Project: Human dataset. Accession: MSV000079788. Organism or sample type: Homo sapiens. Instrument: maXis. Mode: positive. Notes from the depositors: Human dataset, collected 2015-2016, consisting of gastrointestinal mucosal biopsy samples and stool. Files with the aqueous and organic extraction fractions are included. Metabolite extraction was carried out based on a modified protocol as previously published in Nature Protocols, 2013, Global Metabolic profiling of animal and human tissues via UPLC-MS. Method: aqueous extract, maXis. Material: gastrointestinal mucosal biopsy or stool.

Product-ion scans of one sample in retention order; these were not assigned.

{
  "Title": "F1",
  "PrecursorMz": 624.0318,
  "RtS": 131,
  "masses": [622.029, 558.016, 540.005, 477.987],
  "heights": [100.0, 3.7, 11.8, 4.9]
}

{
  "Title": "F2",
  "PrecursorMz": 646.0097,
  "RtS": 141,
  "masses": [644.013, 559.738, 525.689, 484.415, 348.099, 302.086, 260.935, 252.157, 249.962, 161.095],
  "heights": [100.0, 9.8, 10.6, 10.2, 11.0, 10.3, 11.8, 10.2, 11.0, 10.3]
}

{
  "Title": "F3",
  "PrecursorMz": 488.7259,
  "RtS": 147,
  "masses": [458.236, 344.214, 343.209, 255.148, 231.116, 212.133, 205.096, 177.099, 120.080, 112.085],
  "heights": [30.9, 28.0, 53.2, 45.0, 17.8, 18.0, 20.0, 41.0, 100.0, 18.3]
}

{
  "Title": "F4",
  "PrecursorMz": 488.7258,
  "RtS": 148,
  "masses": [458.235, 344.212, 343.208, 288.082, 276.133, 272.170, 255.143, 177.101, 175.119, 120.081],
  "heights": [13.6, 9.4, 36.5, 9.6, 11.1, 13.9, 41.0, 15.4, 12.0, 100.0]
}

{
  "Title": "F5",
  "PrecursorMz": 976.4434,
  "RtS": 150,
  "masses": [976.445, 717.230, 642.140, 622.023, 546.572, 458.244, 426.364, 359.113, 354.047, 186.083],
  "heights": [100.0, 16.4, 13.6, 16.4, 16.0, 34.7, 14.3, 12.8, 14.3, 15.7]
}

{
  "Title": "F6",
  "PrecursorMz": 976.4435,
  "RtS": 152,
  "masses": [976.445, 777.578, 752.522, 694.505, 553.376, 529.369, 458.228, 443.919, 326.191, 255.144],
  "heights": [100.0, 9.5, 9.6, 10.4, 10.7, 9.6, 16.0, 10.8, 10.2, 10.2]
}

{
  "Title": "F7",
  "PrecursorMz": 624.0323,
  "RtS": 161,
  "masses": [622.028, 558.016, 540.004, 477.988, 475.992, 393.968],
  "heights": [100.0, 5.1, 14.7, 5.7, 3.4, 3.3]
}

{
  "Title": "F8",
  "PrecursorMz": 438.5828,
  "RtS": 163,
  "masses": [408.193, 316.172, 301.153, 226.112, 216.098, 185.163, 169.099, 157.097, 141.102, 129.102],
  "heights": [28.1, 23.6, 25.3, 31.4, 31.4, 92.5, 23.2, 42.8, 55.2, 100.0]
}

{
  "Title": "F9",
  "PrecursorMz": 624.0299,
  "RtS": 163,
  "masses": [622.028, 558.013, 540.003, 477.988, 475.991, 455.984, 393.969],
  "heights": [100.0, 3.9, 11.7, 4.8, 3.1, 3.1, 3.0]
}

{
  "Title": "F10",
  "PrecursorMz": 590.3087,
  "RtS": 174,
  "masses": [503.272, 313.189, 226.114, 215.140, 213.087, 212.103, 203.103, 195.112, 183.148, 129.102],
  "heights": [18.4, 27.2, 19.6, 21.8, 26.1, 21.2, 23.2, 23.6, 30.5, 100.0]
}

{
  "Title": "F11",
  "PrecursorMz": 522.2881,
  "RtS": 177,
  "masses": [372.696, 371.153, 284.123, 244.127, 226.117, 213.159, 185.164, 185.090, 157.097, 129.102],
  "heights": [34.4, 20.5, 27.5, 42.7, 24.0, 51.2, 100.0, 31.5, 22.1, 44.3]
}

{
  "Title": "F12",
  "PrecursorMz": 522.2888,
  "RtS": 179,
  "masses": [372.694, 371.157, 284.121, 244.129, 226.115, 213.159, 185.165, 185.090, 157.097, 129.101],
  "heights": [44.4, 23.4, 38.3, 46.7, 23.3, 52.1, 100.0, 24.8, 32.9, 78.8]
}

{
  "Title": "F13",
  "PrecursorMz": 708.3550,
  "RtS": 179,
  "masses": [585.310, 571.813, 480.241, 368.191, 240.134, 230.113, 187.143, 187.072, 183.147, 129.103],
  "heights": [26.1, 25.6, 23.9, 34.4, 27.7, 22.9, 24.1, 31.5, 39.4, 100.0]
}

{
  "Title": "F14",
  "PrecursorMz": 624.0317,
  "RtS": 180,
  "masses": [622.028, 558.014, 540.005, 477.989, 475.993, 393.968],
  "heights": [100.0, 4.6, 14.1, 6.0, 3.6, 3.2]
}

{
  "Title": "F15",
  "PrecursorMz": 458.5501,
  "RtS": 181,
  "masses": [438.209, 417.247, 209.101, 201.086, 192.076, 181.107, 175.118, 166.060, 136.076, 110.071],
  "heights": [29.8, 36.4, 100.0, 32.8, 49.4, 47.9, 55.0, 30.5, 72.9, 51.3]
}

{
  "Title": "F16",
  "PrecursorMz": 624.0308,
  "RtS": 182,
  "masses": [624.032, 622.028, 558.015, 540.006, 477.988, 475.992, 455.985, 393.969],
  "heights": [3.2, 100.0, 3.5, 12.7, 5.8, 3.3, 3.0, 3.4]
}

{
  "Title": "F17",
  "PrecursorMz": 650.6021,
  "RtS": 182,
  "masses": [650.595, 646.591, 622.020, 601.331, 594.808, 471.722, 401.238, 198.124, 167.116, 129.103],
  "heights": [22.2, 20.8, 27.8, 31.1, 22.7, 19.8, 18.5, 18.9, 18.1, 100.0]
}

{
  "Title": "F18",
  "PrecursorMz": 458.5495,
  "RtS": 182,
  "masses": [417.243, 304.154, 280.141, 210.105, 209.101, 181.106, 175.119, 136.076, 129.100, 110.072],
  "heights": [51.4, 33.2, 37.4, 44.4, 100.0, 31.2, 36.3, 73.0, 30.2, 34.0]
}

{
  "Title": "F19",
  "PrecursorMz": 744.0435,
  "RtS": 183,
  "masses": [730.375, 656.356, 622.022, 557.993, 512.269, 401.206, 316.931, 313.187, 231.098, 185.093],
  "heights": [59.4, 66.2, 100.0, 61.7, 95.5, 60.9, 60.2, 61.7, 62.4, 67.7]
}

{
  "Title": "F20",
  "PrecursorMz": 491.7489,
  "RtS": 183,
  "masses": [397.213, 287.134, 258.108, 227.113, 216.097, 187.070, 159.075, 156.077, 141.065, 110.071],
  "heights": [22.2, 64.8, 23.7, 64.5, 69.1, 71.0, 100.0, 74.7, 67.0, 43.2]
}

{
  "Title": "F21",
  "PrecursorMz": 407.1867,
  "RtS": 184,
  "masses": [407.183, 350.180, 349.181, 328.135, 321.195, 319.187, 276.141, 233.059, 136.072, 102.057],
  "heights": [100.0, 9.1, 38.6, 10.9, 10.5, 12.9, 8.7, 8.8, 8.7, 8.7]
}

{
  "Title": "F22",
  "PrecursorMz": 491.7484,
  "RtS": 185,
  "masses": [287.133, 227.114, 217.104, 216.096, 187.068, 159.076, 156.076, 141.064, 136.073, 110.071],
  "heights": [61.5, 60.2, 26.0, 34.7, 100.0, 51.5, 49.6, 29.4, 27.2, 39.6]
}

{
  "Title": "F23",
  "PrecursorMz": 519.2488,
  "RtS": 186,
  "masses": [265.117, 258.138, 247.103, 216.135, 215.135, 212.099, 203.101, 196.057, 195.074, 129.102],
  "heights": [22.9, 19.9, 24.8, 28.4, 19.0, 24.0, 19.4, 22.8, 21.1, 100.0]
}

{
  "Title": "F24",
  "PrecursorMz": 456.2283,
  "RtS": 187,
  "masses": [287.128, 252.094, 227.112, 216.097, 209.103, 187.073, 159.074, 158.090, 156.077, 110.072],
  "heights": [55.5, 33.6, 74.9, 80.4, 81.7, 37.5, 68.9, 54.2, 100.0, 56.6]
}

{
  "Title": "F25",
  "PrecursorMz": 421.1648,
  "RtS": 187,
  "masses": [421.164, 415.969, 364.166, 363.162, 331.228, 239.135, 239.086, 211.107, 131.003, 129.101],
  "heights": [100.0, 9.3, 21.0, 36.7, 10.1, 16.4, 8.8, 10.1, 12.7, 14.0]
}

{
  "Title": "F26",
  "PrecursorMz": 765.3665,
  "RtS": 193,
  "masses": [765.365, 651.807, 622.034, 602.018, 493.249, 365.190, 266.123, 209.104, 181.111, 110.071],
  "heights": [100.0, 32.4, 27.0, 25.7, 31.0, 56.5, 31.0, 29.3, 33.9, 37.5]
}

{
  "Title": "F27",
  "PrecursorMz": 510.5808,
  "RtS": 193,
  "masses": [488.281, 337.194, 304.158, 266.123, 209.101, 201.087, 175.119, 136.076, 110.072, 102.055],
  "heights": [61.5, 33.7, 33.4, 33.9, 31.9, 42.7, 70.9, 100.0, 82.3, 32.3]
}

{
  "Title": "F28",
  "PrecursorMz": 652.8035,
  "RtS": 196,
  "masses": [652.803, 622.024, 544.201, 258.144, 244.129, 240.135, 226.117, 213.086, 209.093, 129.102],
  "heights": [30.7, 23.1, 26.0, 22.9, 29.7, 26.5, 52.3, 45.9, 27.0, 100.0]
}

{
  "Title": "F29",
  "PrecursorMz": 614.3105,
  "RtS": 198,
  "masses": [556.341, 346.204, 339.201, 242.146, 225.122, 218.149, 200.101, 183.075, 155.080, 131.118],
  "heights": [82.8, 32.6, 36.9, 100.0, 49.8, 36.8, 33.8, 30.5, 35.1, 66.4]
}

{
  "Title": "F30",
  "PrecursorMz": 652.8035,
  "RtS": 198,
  "masses": [652.806, 622.028, 544.201, 344.128, 244.133, 226.118, 213.087, 147.113, 130.104, 129.103],
  "heights": [49.9, 49.8, 32.8, 29.7, 26.4, 53.6, 33.5, 22.8, 18.2, 100.0]
}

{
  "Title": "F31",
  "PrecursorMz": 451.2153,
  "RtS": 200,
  "masses": [451.212, 394.211, 393.205, 319.131, 218.092, 184.023, 171.107, 157.091, 129.105, 120.085],
  "heights": [100.0, 20.2, 47.8, 8.4, 10.9, 8.9, 11.5, 8.9, 13.0, 12.6]
}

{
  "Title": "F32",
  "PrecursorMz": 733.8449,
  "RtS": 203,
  "masses": [387.148, 349.205, 317.112, 316.113, 304.107, 288.118, 258.112, 245.078, 227.066, 131.002],
  "heights": [47.8, 16.1, 12.1, 100.0, 13.6, 17.3, 12.5, 14.8, 38.5, 12.1]
}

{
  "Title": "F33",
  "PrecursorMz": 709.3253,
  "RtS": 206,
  "masses": [444.176, 343.199, 259.086, 245.131, 244.128, 231.097, 212.139, 147.078, 130.050, 129.101],
  "heights": [5.4, 6.8, 6.4, 11.4, 100.0, 9.4, 8.1, 18.0, 6.5, 6.5]
}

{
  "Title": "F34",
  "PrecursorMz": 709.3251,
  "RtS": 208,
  "masses": [609.935, 467.290, 400.123, 343.195, 259.095, 249.157, 245.133, 244.127, 227.103, 219.152],
  "heights": [11.7, 11.8, 12.1, 11.4, 14.5, 12.1, 12.4, 100.0, 17.4, 11.3]
}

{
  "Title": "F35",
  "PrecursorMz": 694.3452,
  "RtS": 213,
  "masses": [622.025, 387.148, 317.118, 316.112, 288.117, 286.105, 258.145, 245.075, 227.065, 129.104],
  "heights": [21.4, 47.2, 26.5, 59.8, 30.6, 23.3, 17.8, 41.3, 100.0, 17.4]
}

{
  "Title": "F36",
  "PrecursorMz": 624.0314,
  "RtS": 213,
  "masses": [622.029, 558.012, 540.005, 477.988, 475.992, 455.986],
  "heights": [100.0, 4.6, 11.8, 4.5, 3.0, 3.1]
}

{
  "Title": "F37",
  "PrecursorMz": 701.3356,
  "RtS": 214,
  "masses": [546.269, 456.203, 383.192, 286.137, 284.120, 268.125, 244.165, 213.088, 201.123, 173.054],
  "heights": [34.7, 31.7, 41.5, 42.3, 43.9, 31.7, 100.0, 31.2, 27.1, 31.9]
}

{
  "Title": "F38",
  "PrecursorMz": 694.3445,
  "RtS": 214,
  "masses": [622.022, 387.149, 316.114, 288.120, 276.148, 245.078, 228.067, 227.069, 217.079, 129.101],
  "heights": [37.5, 74.7, 100.0, 45.9, 31.3, 32.1, 40.2, 62.5, 39.2, 48.5]
}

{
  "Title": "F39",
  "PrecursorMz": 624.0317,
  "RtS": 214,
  "masses": [622.029, 558.015, 540.004, 477.988, 475.994],
  "heights": [100.0, 4.8, 12.3, 4.8, 3.4]
}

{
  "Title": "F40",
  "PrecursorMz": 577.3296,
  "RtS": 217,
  "masses": [577.329, 563.333, 468.262, 463.778, 451.225, 427.735, 284.121, 185.092, 183.150, 129.102],
  "heights": [56.1, 21.8, 20.0, 16.2, 21.8, 25.1, 19.8, 16.7, 18.4, 100.0]
}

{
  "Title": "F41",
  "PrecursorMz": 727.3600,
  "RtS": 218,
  "masses": [556.346, 539.269, 450.231, 339.200, 329.180, 294.179, 242.151, 218.149, 199.105, 181.096],
  "heights": [100.0, 31.6, 48.5, 84.2, 36.0, 35.4, 45.1, 33.0, 37.3, 33.5]
}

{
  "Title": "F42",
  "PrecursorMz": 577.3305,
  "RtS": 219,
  "masses": [577.330, 477.778, 284.126, 226.121, 216.094, 201.124, 185.162, 169.097, 157.099, 129.102],
  "heights": [50.7, 20.1, 23.6, 25.7, 23.5, 17.9, 27.3, 31.1, 22.9, 100.0]
}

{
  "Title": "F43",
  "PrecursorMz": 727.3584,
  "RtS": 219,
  "masses": [556.340, 346.206, 339.200, 329.180, 242.151, 227.103, 218.151, 209.089, 181.097, 129.104],
  "heights": [48.9, 59.3, 100.0, 51.9, 69.2, 53.6, 58.8, 84.9, 74.7, 61.5]
}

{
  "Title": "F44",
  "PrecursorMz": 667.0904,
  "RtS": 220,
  "masses": [622.026, 558.012, 316.108, 187.073, 183.149, 175.120, 159.076, 143.120, 141.064, 136.077],
  "heights": [100.0, 24.0, 39.4, 24.9, 26.2, 34.2, 24.9, 30.5, 25.5, 34.0]
}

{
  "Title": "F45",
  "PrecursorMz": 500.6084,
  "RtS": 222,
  "masses": [315.164, 216.095, 213.160, 188.069, 185.163, 185.090, 159.089, 157.097, 141.101, 129.102],
  "heights": [26.0, 37.8, 30.5, 56.4, 62.3, 26.8, 34.8, 27.4, 28.4, 100.0]
}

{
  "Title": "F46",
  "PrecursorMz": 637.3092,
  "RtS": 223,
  "masses": [624.339, 585.259, 391.192, 244.126, 240.134, 226.117, 215.140, 213.086, 159.092, 129.103],
  "heights": [17.2, 15.9, 20.8, 28.2, 34.1, 38.4, 19.3, 38.0, 20.4, 100.0]
}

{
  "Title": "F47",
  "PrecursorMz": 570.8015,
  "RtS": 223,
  "masses": [344.124, 240.134, 227.069, 226.117, 216.138, 136.077, 130.105, 130.086, 129.103, 110.071],
  "heights": [32.5, 20.5, 22.7, 23.7, 27.0, 26.2, 20.9, 22.4, 100.0, 20.3]
}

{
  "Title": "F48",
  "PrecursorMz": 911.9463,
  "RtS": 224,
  "masses": [911.946, 705.411, 388.151, 387.150, 317.110, 316.113, 288.113, 260.192, 245.073, 147.115],
  "heights": [70.9, 23.0, 33.2, 85.4, 23.9, 100.0, 24.0, 25.1, 33.6, 30.6]
}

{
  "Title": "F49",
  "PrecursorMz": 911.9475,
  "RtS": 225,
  "masses": [911.949, 718.876, 604.355, 506.784, 388.158, 387.147, 316.110, 245.077, 227.066, 175.119],
  "heights": [51.8, 20.4, 26.9, 21.7, 28.7, 100.0, 51.8, 23.8, 20.8, 30.8]
}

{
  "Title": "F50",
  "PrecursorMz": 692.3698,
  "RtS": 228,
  "masses": [692.373, 614.359, 602.020, 540.012, 284.163, 245.094, 218.150, 147.112, 129.104, 102.057],
  "heights": [100.0, 18.6, 25.9, 21.6, 16.3, 23.4, 28.5, 29.7, 35.9, 16.5]
}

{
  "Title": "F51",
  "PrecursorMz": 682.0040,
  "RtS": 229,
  "masses": [622.025, 522.312, 497.247, 360.193, 337.193, 266.127, 175.119, 159.091, 129.102, 110.072],
  "heights": [60.0, 16.9, 17.2, 17.7, 19.2, 19.2, 37.2, 100.0, 28.3, 33.8]
}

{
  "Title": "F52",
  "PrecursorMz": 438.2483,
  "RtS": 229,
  "masses": [257.127, 228.130, 209.102, 199.144, 171.150, 171.114, 159.092, 141.068, 129.103, 110.071],
  "heights": [45.8, 69.6, 48.0, 51.8, 88.4, 47.8, 50.9, 42.4, 87.9, 100.0]
}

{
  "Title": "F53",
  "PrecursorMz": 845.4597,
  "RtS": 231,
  "masses": [845.457, 741.419, 740.422, 642.344, 641.353, 512.303, 413.237, 385.245, 300.154, 199.104],
  "heights": [100.0, 37.8, 55.5, 31.6, 49.9, 53.7, 78.5, 30.4, 37.8, 40.9]
}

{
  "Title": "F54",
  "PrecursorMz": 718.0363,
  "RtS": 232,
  "masses": [718.035, 603.419, 344.125, 260.194, 244.130, 226.120, 213.085, 130.109, 130.087, 129.102],
  "heights": [44.4, 19.7, 21.9, 21.6, 23.8, 33.3, 23.9, 25.7, 22.1, 100.0]
}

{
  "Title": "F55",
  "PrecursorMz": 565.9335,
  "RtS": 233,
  "masses": [409.204, 355.163, 344.129, 263.103, 262.139, 244.131, 240.132, 226.117, 213.087, 129.103],
  "heights": [31.1, 16.4, 15.3, 15.4, 24.2, 19.1, 36.2, 21.8, 32.3, 100.0]
}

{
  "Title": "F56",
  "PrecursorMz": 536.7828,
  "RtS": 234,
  "masses": [244.127, 243.133, 240.138, 226.120, 216.130, 213.086, 173.093, 130.104, 129.103, 102.055],
  "heights": [25.6, 21.6, 19.1, 43.6, 18.9, 22.5, 20.3, 18.0, 100.0, 20.5]
}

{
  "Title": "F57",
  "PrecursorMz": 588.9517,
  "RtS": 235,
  "masses": [569.266, 559.015, 549.268, 346.240, 244.128, 226.116, 218.146, 213.086, 129.102, 120.081],
  "heights": [26.3, 21.6, 23.1, 30.0, 44.3, 43.0, 24.3, 27.0, 100.0, 44.2]
}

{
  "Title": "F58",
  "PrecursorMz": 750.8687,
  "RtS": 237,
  "masses": [355.161, 343.232, 286.134, 284.121, 240.131, 226.155, 226.118, 213.086, 183.150, 129.103],
  "heights": [26.8, 29.3, 18.0, 26.5, 35.5, 22.5, 20.8, 21.9, 17.9, 100.0]
}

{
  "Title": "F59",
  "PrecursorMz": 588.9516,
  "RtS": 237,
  "masses": [569.255, 357.167, 346.248, 244.132, 215.143, 213.085, 159.091, 136.079, 129.103, 120.078],
  "heights": [53.8, 32.5, 48.9, 56.0, 47.8, 55.0, 78.7, 28.6, 100.0, 34.3]
}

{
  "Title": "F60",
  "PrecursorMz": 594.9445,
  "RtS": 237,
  "masses": [585.249, 244.129, 240.135, 226.118, 213.083, 173.128, 156.078, 136.074, 130.107, 129.103],
  "heights": [27.9, 40.2, 45.1, 51.8, 42.8, 29.0, 25.9, 48.4, 26.8, 100.0]
}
